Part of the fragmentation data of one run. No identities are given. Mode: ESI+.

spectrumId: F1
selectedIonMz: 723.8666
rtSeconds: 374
mz: [233.2854,407.4767,511.5321,545.5524,563.5067,581.6530,663.5355,664.4984,665.6403,669.5847,687.7275,688.6920,703.6527,704.8788,705.7201,706.7026,707.6974,721.6646]
intensity: [0.13,0.09,0.09,0.11,0.15,0.08,0.32,0.17,0.28,0.12,0.34,0.13,0.20,0.31,1.00,0.54,0.12,0.28]

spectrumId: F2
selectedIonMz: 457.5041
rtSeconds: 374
mz: [229.2858,329.1982,357.2680,395.2723,397.2820,421.4977,437.3888,438.4511,439.4059,440.4562,441.3736,455.4529]
intensity: [0.02,0.02,0.03,0.03,0.02,0.05,0.12,0.07,0.28,0.07,0.04,1.00]

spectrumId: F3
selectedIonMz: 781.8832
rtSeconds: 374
mz: [175.1313,233.1042,291.1188,349.0941,357.9293,407.0561,549.6363,560.8839,567.4732,743.6254,744.4887,745.6046,746.6570,761.6585,762.6279,763.5096,764.5855,779.7305]
intensity: [0.33,0.31,0.20,0.23,0.20,0.31,0.23,0.13,0.23,0.19,0.31,0.42,0.27,0.57,0.75,1.00,0.47,0.56]

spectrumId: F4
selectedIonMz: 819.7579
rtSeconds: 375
mz: [573.6258,589.6495,590.6555,603.5394,605.5965,606.6666,615.5614,746.5926,759.5548,764.7606,782.7614,783.7686,799.5319,800.6810,801.6818,802.6917,803.7355,817.6406]
intensity: [0.36,0.22,0.11,0.15,0.34,0.15,0.11,0.11,0.15,0.27,0.25,0.12,0.16,0.17,0.28,0.13,0.11,1.00]

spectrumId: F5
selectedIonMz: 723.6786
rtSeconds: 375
mz: [207.1704,225.1661,233.2144,291.2777,493.4366,511.4792,563.4122,581.4857,647.5258,663.5260,664.6946,665.6159,669.6830,687.6125,688.6644,705.5335,706.6405,721.6839]
intensity: [0.09,0.11,0.08,0.07,0.08,0.08,0.18,0.08,0.12,0.17,0.14,0.14,0.13,0.41,0.10,1.00,0.31,0.10]

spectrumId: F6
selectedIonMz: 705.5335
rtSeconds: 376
mz: [207.1137,227.2693,255.1764,355.4302,477.4331,493.6526,511.3548,521.5973,537.6917,545.4216,563.3865,613.8044,646.7156,647.6141,669.6341,687.5775,688.6653,703.6401]
intensity: [0.06,0.08,0.06,0.04,0.05,0.09,0.06,0.06,0.04,0.16,0.08,0.05,0.05,0.05,0.19,1.00,0.27,0.05]

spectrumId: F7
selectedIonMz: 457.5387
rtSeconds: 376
mz: [421.4099,437.3780,438.4284,439.4384,440.4063,455.4218]
intensity: [0.03,0.07,0.04,0.22,0.06,1.00]

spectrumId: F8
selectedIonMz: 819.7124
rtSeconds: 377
mz: [406.4431,573.5900,589.5880,603.5203,605.6215,606.5895,607.6591,615.5073,746.7147,759.6339,764.5837,782.5399,783.5332,799.6758,800.5900,801.6111,802.6862,817.5734]
intensity: [0.13,0.21,0.21,0.16,0.33,0.17,0.13,0.17,0.13,0.13,0.30,0.24,0.22,0.14,0.22,0.30,0.15,1.00]

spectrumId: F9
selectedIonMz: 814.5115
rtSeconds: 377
mz: [227.0742,241.2186,271.1549,283.2329,645.5294,743.6135,745.6496,760.6686,761.6750,762.7104,777.6081,778.5741,779.6194,780.7440,795.5845,796.5676,797.5988,812.7239]
intensity: [0.13,0.17,0.12,0.18,0.13,0.44,0.26,0.12,0.96,0.32,0.22,0.17,1.00,0.30,0.28,0.16,0.32,0.14]

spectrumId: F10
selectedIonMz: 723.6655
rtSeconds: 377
mz: [207.2050,225.2106,493.4135,511.4883,545.6423,563.5480,581.5190,631.5043,647.6511,663.6090,664.6043,665.7352,669.5661,687.6494,688.6509,705.6498,706.6611,721.5759]
intensity: [0.07,0.08,0.09,0.09,0.09,0.14,0.07,0.07,0.09,0.10,0.09,0.13,0.12,0.34,0.09,1.00,0.20,0.07]

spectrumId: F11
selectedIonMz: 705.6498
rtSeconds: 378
mz: [233.2316,353.4316,421.3573,429.2839,481.4162,493.5962,531.5555,539.2340,545.6105,549.6345,561.6536,563.7087,619.6965,669.5604,685.5479,687.4790,688.6219,703.7699]
intensity: [0.07,0.05,0.04,0.05,0.04,0.09,0.04,0.04,0.10,0.11,0.05,0.10,0.04,0.17,0.05,1.00,0.13,0.04]

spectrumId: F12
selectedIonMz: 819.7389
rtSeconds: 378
mz: [573.6341,589.5295,603.4292,604.6611,605.5853,606.6811,615.6470,631.6727,746.6074,759.5568,764.5884,765.6124,782.7458,783.7947,800.5422,801.6774,802.6893,817.6223]
intensity: [0.17,0.21,0.14,0.09,0.35,0.15,0.09,0.12,0.12,0.10,0.15,0.09,0.19,0.13,0.20,0.25,0.17,1.00]

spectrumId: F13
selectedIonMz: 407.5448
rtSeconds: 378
mz: [195.1864,360.3357,361.4003,371.3518,389.3206,391.3155]
intensity: [0.02,1.00,0.27,0.05,0.06,0.03]

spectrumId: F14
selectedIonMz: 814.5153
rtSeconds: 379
mz: [189.1918,213.1194,241.1772,393.1255,645.4592,743.5632,744.7149,745.7200,746.7000,761.6549,762.6595,777.5367,779.6420,780.7067,795.6368,796.5673,797.5569,812.7864]
intensity: [0.12,0.12,0.16,0.12,0.13,0.55,0.15,0.57,0.30,1.00,0.31,0.20,0.91,0.34,0.21,0.15,0.31,0.12]

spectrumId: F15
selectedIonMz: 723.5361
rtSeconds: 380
mz: [207.2375,225.2372,493.4139,511.5632,545.6450,563.5065,581.5768,646.7349,647.6429,663.5797,664.6264,665.5767,669.5695,687.5822,688.6350,705.0320,705.7115,706.6979]
intensity: [0.09,0.09,0.10,0.12,0.09,0.23,0.10,0.08,0.11,0.12,0.12,0.15,0.15,0.51,0.09,0.17,1.00,0.17]

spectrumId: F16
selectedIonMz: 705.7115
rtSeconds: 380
mz: [203.0378,211.1958,227.2621,441.5352,493.5605,545.5867,549.5380,563.5864,567.3797,581.3928,630.0251,645.6968,669.7333,685.6160,686.7217,687.6620,688.7337,703.7329]
intensity: [0.03,0.04,0.05,0.04,0.08,0.09,0.10,0.12,0.04,0.03,0.04,0.04,0.12,0.03,0.05,1.00,0.17,0.05]

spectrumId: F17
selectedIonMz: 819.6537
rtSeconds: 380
mz: [571.5221,573.5504,589.5969,603.6951,604.8663,605.5215,606.5259,607.6765,631.6254,759.6698,764.6900,782.8499,783.8719,799.6019,800.6124,801.7333,802.6790,817.5397]
intensity: [0.14,0.12,0.25,0.21,0.09,0.29,0.13,0.12,0.17,0.10,0.22,0.20,0.15,0.14,0.21,0.37,0.16,1.00]

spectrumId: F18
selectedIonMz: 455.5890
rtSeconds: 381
mz: [215.1888,253.2955,261.2983,315.1737,344.3698,395.4527,396.4058,397.3674,408.4793,409.4725,417.4657,419.3999,435.4461,436.4676,437.4774,438.4995,445.4242,453.4040]
intensity: [0.09,0.08,0.10,0.08,0.25,0.12,0.14,0.09,0.08,0.10,0.08,0.19,0.56,0.44,0.97,0.49,0.10,1.00]

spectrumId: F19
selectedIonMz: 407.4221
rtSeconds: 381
mz: [195.0988,360.4028,362.3828,371.3936,389.1077,405.4801]
intensity: [0.03,1.00,0.04,0.04,0.08,0.02]

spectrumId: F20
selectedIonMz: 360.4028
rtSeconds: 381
mz: [286.2343,343.1193]
intensity: [1.00,0.37]

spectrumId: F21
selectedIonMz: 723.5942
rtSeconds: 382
mz: [207.2143,233.2714,493.4152,511.5652,545.4948,563.5134,581.4506,630.4285,631.5393,647.5688,663.5994,664.7154,665.7178,669.6881,687.6422,688.6640,705.5631,706.5500]
intensity: [0.09,0.06,0.11,0.10,0.09,0.19,0.11,0.06,0.07,0.10,0.09,0.10,0.14,0.09,0.40,0.09,1.00,0.24]

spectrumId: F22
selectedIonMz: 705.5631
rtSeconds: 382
mz: [207.2170,227.1215,261.2289,353.4053,356.4235,431.3779,481.1974,493.5630,511.7000,521.5925,545.5896,549.5807,563.5861,631.5452,669.6138,685.8290,687.5626,688.6339]
intensity: [0.04,0.03,0.02,0.02,0.03,0.04,0.03,0.12,0.02,0.03,0.08,0.06,0.06,0.03,0.12,0.02,1.00,0.13]

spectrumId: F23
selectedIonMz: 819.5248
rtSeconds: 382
mz: [406.4115,571.5501,573.6761,589.5538,603.6503,604.6706,605.5992,606.6595,631.6426,759.6412,764.7010,773.6674,782.6425,783.7546,800.0582,801.5786,802.6885,817.7599]
intensity: [0.12,0.10,0.11,0.23,0.14,0.10,0.40,0.12,0.14,0.16,0.21,0.10,0.25,0.10,0.13,0.28,0.11,1.00]

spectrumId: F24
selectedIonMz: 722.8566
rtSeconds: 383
mz: [207.2621,225.2251,493.3725,499.4922,511.4353,545.4652,563.4121,581.6282,647.6382,663.4896,664.5743,665.6276,669.6012,687.6161,703.6423,704.7502,705.6623,706.6120]
intensity: [0.07,0.08,0.10,0.07,0.09,0.12,0.16,0.08,0.09,0.12,0.11,0.08,0.09,0.43,0.07,0.09,1.00,0.07]

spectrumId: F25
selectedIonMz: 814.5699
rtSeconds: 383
mz: [213.2134,227.2012,229.2611,241.1680,311.2220,719.7308,725.7820,743.5817,745.7379,746.7900,761.5422,762.5809,777.7153,779.5021,780.6396,795.4286,796.6766,797.6662]
intensity: [0.18,0.12,0.12,0.13,0.12,0.14,0.13,0.37,0.41,0.22,1.00,0.26,0.13,0.92,0.30,0.27,0.15,0.33]

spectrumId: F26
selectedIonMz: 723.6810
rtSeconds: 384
mz: [225.1569,493.4826,499.4948,511.5091,545.5217,563.4336,581.4650,629.5301,647.5184,663.5579,664.5422,665.5944,669.7079,687.6585,688.7106,705.0422,705.6499,706.6749]
intensity: [0.11,0.13,0.07,0.08,0.12,0.20,0.11,0.07,0.11,0.07,0.08,0.13,0.12,0.51,0.08,0.10,1.00,0.26]

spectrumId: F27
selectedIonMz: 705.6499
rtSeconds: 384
mz: [206.9824,225.1852,255.2456,414.4545,453.3127,493.4785,511.5418,523.4528,537.4158,545.4555,549.1210,563.2402,581.0354,618.6273,633.3481,669.6980,687.5886,688.7866]
intensity: [0.04,0.03,0.05,0.03,0.04,0.10,0.06,0.04,0.05,0.12,0.05,0.05,0.04,0.03,0.03,0.13,1.00,0.17]

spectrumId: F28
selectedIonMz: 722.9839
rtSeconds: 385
mz: [291.2746,493.3629,511.5238,545.4680,563.5706,581.6442,617.5161,630.5969,631.6743,647.5558,663.6594,664.7209,665.7051,669.6285,687.5475,703.7006,705.6089,706.6260]
intensity: [0.05,0.08,0.07,0.09,0.14,0.07,0.04,0.05,0.07,0.06,0.08,0.07,0.10,0.10,0.42,0.06,1.00,0.06]

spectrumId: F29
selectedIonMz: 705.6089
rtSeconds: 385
mz: [285.3507,407.2820,469.4378,477.3995,491.5137,493.5062,511.5465,545.5540,549.4274,563.5791,567.5248,581.4319,669.6671,685.6025,686.5161,687.7065,688.7384,703.6552]
intensity: [0.05,0.04,0.04,0.04,0.03,0.08,0.05,0.13,0.07,0.11,0.05,0.04,0.14,0.07,0.04,1.00,0.04,0.06]

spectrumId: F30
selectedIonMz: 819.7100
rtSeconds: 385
mz: [573.6010,589.7753,590.7170,603.6219,604.5513,605.6127,606.5507,615.5922,631.6063,759.5013,764.6572,782.7376,783.6674,799.7094,800.6212,801.5497,802.6050,817.6462]
intensity: [0.13,0.28,0.13,0.19,0.10,0.49,0.20,0.11,0.15,0.12,0.20,0.22,0.12,0.15,0.14,0.25,0.11,1.00]

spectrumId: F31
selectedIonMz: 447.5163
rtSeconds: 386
mz: [107.1101,133.1503,151.1954,177.1385,195.1010,196.1357,253.0882,341.3120,342.3323,385.3098,403.4579,429.4134]
intensity: [0.03,0.28,0.05,0.22,1.00,0.08,0.02,0.12,0.03,0.05,0.06,0.04]

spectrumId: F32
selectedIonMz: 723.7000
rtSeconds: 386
mz: [225.2653,355.4190,493.4969,499.4929,511.3379,545.4180,563.4644,581.5323,631.6364,647.5776,664.7212,665.6061,669.7486,687.5665,688.6503,703.6281,705.5092,706.6121]
intensity: [0.07,0.05,0.10,0.06,0.09,0.09,0.16,0.07,0.07,0.11,0.10,0.13,0.12,0.44,0.08,0.05,1.00,0.23]

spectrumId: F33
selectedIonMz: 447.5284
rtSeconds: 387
mz: [107.1069,133.1163,151.1215,177.1611,195.1249,196.1537,341.2951,342.4121,359.4201,385.3466,403.4600]
intensity: [0.02,0.29,0.04,0.21,1.00,0.08,0.14,0.03,0.02,0.04,0.04]

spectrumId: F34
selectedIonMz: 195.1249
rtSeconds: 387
mz: [89.1877,89.8567,133.2020,151.1841,152.2486,177.2328]
intensity: [0.86,0.03,1.00,0.28,0.02,0.72]

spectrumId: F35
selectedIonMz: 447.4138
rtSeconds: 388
mz: [107.0612,133.1184,151.1277,177.0964,195.1506,196.2218,241.1400,327.0773,341.3460,342.3595,359.3423,385.2923,403.3387]
intensity: [0.02,0.27,0.04,0.21,1.00,0.05,0.02,0.02,0.16,0.03,0.03,0.02,0.05]

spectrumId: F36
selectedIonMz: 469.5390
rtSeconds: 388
mz: [227.1035,237.2022,267.1891,269.3171,281.2282,282.2617,295.1741,299.2499,369.3731,381.3255,411.3815,429.3740,433.4214,435.3906,450.4377,451.5141,453.4103,467.3393]
intensity: [0.04,0.04,0.03,0.06,0.12,0.04,0.07,0.04,0.04,0.08,0.05,0.08,0.10,0.03,0.33,0.32,0.05,1.00]

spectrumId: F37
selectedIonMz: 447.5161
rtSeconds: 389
mz: [133.1635,151.1639,177.0975,195.0974,196.1361,297.3584,341.3000,342.3879,385.2837,403.3540]
intensity: [0.25,0.05,0.19,1.00,0.06,0.02,0.13,0.04,0.03,0.05]

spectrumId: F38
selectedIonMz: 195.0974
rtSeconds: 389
mz: [89.0735,107.1098,133.1039,177.1832,178.0772]
intensity: [0.89,0.15,0.74,1.00,0.05]

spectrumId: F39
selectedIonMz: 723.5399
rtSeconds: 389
mz: [225.1502,493.4469,499.5672,511.4764,545.4794,563.4919,581.5775,629.6038,631.6035,647.6661,663.4727,664.6329,665.6046,669.5693,687.6586,688.6705,705.6021,706.6321]
intensity: [0.09,0.09,0.07,0.08,0.09,0.17,0.09,0.05,0.05,0.09,0.07,0.08,0.11,0.09,0.41,0.07,1.00,0.18]

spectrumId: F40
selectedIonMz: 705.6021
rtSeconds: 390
mz: [209.2272,309.7179,339.2870,395.3607,449.4463,493.5200,505.3493,539.6502,545.4420,549.4222,555.3600,563.7140,567.4610,636.6144,669.7393,687.5100,688.6017,703.5201]
intensity: [0.04,0.03,0.04,0.06,0.04,0.17,0.03,0.03,0.09,0.08,0.04,0.08,0.05,0.04,0.20,1.00,0.24,0.03]

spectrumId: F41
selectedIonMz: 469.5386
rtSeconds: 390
mz: [213.1683,280.8712,283.3491,291.3163,294.8966,317.3953,321.2543,381.3709,408.9194,411.1601,423.7159,429.4309,432.3179,450.4898,451.3884,452.5218,453.4174,467.3675]
intensity: [0.04,0.05,0.06,0.05,0.04,0.04,0.11,0.09,0.06,0.12,0.03,0.10,0.03,0.61,0.32,0.12,0.06,1.00]

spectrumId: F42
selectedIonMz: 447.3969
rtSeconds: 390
mz: [133.1299,151.1611,155.1092,177.1438,195.1331,196.1878,341.3508,385.3466,403.4165]
intensity: [0.28,0.05,0.02,0.20,1.00,0.04,0.14,0.04,0.06]

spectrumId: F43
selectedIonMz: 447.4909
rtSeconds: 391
mz: [133.0611,134.1787,177.1762,195.2100,196.1642,341.2817,342.4125,385.3511,403.3817]
intensity: [0.29,0.02,0.19,1.00,0.08,0.14,0.03,0.03,0.05]

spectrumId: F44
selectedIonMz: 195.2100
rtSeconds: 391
mz: [133.1063,134.1032,177.2303,178.2310]
intensity: [1.00,0.05,0.85,0.06]

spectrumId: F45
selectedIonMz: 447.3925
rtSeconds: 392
mz: [107.0995,133.0719,151.1594,155.1432,177.1834,195.1832,196.1748,341.2193,342.3968,359.3680,385.3067,403.4626]
intensity: [0.03,0.31,0.05,0.02,0.21,1.00,0.06,0.15,0.02,0.02,0.03,0.05]

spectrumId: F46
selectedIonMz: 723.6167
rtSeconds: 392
mz: [207.2179,225.2758,493.4331,511.4392,545.4750,563.4920,581.5961,647.5300,663.6233,664.6307,665.5444,669.6579,687.5130,688.7153,703.6306,705.5316,706.5801,721.6960]
intensity: [0.07,0.07,0.11,0.11,0.10,0.19,0.07,0.08,0.08,0.07,0.13,0.13,0.38,0.07,0.09,1.00,0.18,0.07]

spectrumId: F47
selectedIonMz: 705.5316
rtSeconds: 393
mz: [225.2672,283.2944,373.4045,411.1487,427.4610,428.6895,493.5559,511.5888,521.5031,545.5794,549.5946,563.5640,636.6358,669.6373,685.6896,687.0081,687.7108,688.7259]
intensity: [0.05,0.05,0.05,0.05,0.04,0.04,0.16,0.09,0.05,0.10,0.04,0.11,0.07,0.11,0.08,0.29,1.00,0.15]

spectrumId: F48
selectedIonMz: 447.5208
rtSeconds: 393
mz: [133.1455,195.1288,196.1573,341.2867,342.3352,385.3496,403.4331,404.4217]
intensity: [0.26,1.00,0.07,0.13,0.02,0.04,0.05,0.02]

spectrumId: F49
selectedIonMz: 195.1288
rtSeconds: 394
mz: [107.1406,133.1651,151.0672,152.0893,177.1388]
intensity: [0.10,1.00,0.21,0.02,0.86]

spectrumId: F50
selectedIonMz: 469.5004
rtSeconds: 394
mz: [171.0741,213.0710,283.2692,308.3604,321.2133,328.3914,391.2036,411.2777,423.7033,424.5130,429.1454,431.3868,433.4922,449.3268,450.4873,451.4930,452.5133,467.3327]
intensity: [0.03,0.05,0.05,0.04,0.07,0.03,0.03,0.17,0.04,0.05,0.14,0.05,0.04,0.12,0.55,0.18,0.04,1.00]

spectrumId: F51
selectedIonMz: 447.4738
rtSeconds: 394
mz: [89.1207,133.1543,151.2003,155.1434,169.1146,177.0678,178.1599,196.1730,253.2410,297.2556,327.0259,341.1949,342.2095,359.4098,385.3421,386.2237,404.4394,429.4384]
intensity: [0.07,1.00,0.20,0.06,0.06,0.84,0.04,0.25,0.07,0.13,0.05,0.64,0.08,0.08,0.14,0.03,0.05,0.04]

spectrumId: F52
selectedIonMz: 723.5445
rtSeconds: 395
mz: [207.2286,225.2711,493.3593,511.6596,545.5418,563.4202,581.5930,631.5482,647.7222,663.5632,665.6237,669.5434,687.5493,688.5847,703.7311,705.5003,706.7097,721.7241]
intensity: [0.09,0.07,0.11,0.07,0.13,0.16,0.10,0.07,0.09,0.12,0.14,0.12,0.43,0.11,0.10,1.00,0.23,0.08]

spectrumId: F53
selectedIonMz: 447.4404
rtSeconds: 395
mz: [133.1403,195.1646,341.2404,342.3859,385.3466]
intensity: [0.24,1.00,0.11,0.03,0.03]

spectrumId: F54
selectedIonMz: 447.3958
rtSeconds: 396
mz: [133.0874,151.1724,195.1942,297.3286,341.3300,385.2600,403.4870]
intensity: [0.23,0.05,1.00,0.02,0.14,0.04,0.04]

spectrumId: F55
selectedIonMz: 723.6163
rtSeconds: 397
mz: [373.3315,493.4351,511.5364,545.6395,563.5005,631.5740,647.5851,663.5997,664.4862,665.6453,669.6569,687.5190,688.5836,703.5485,704.7184,705.6832,706.5884,721.6133]
intensity: [0.08,0.10,0.08,0.10,0.16,0.08,0.11,0.10,0.11,0.15,0.10,0.40,0.09,0.18,0.10,1.00,0.27,0.11]

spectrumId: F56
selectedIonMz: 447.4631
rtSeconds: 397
mz: [107.1466,133.1465,151.1702,177.1981,195.1235,196.2061,341.3198,385.2720,403.4868]
intensity: [0.02,0.28,0.04,0.22,1.00,0.06,0.11,0.03,0.04]

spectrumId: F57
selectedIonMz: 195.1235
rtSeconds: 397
mz: [89.1209,90.0802,151.1978,151.9704,177.1087,178.2132]
intensity: [1.00,0.03,0.18,0.10,0.65,0.05]

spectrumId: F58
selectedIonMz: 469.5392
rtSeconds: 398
mz: [281.2762,407.3581,429.2610,449.5128,450.4627,451.5426,453.4512,467.4839]
intensity: [0.02,0.03,0.03,0.09,0.18,0.05,0.03,1.00]

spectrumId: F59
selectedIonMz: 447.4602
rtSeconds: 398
mz: [107.1172,133.1197,177.1834,195.1547,196.1962,341.3333,385.3019,403.4322]
intensity: [0.02,0.25,0.18,1.00,0.06,0.15,0.04,0.06]

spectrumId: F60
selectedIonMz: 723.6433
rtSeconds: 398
mz: [373.3853,493.5612,499.5899,545.4251,549.4174,563.6041,647.6424,663.5444,664.5128,665.5063,669.7032,687.6268,688.5825,703.5882,704.5544,705.6576,706.6766,721.6072]
intensity: [0.07,0.10,0.07,0.14,0.07,0.18,0.09,0.17,0.09,0.22,0.08,0.47,0.12,0.24,0.16,1.00,0.31,0.14]

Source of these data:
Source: Halococcoides cellulosivorans
Acquired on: LTQ XL
Material: archaeal biomass lipid extract
Setting: hypersaline lake isolate
Project: Lipidome of archaea From Hypersaline Lakes2
Accession: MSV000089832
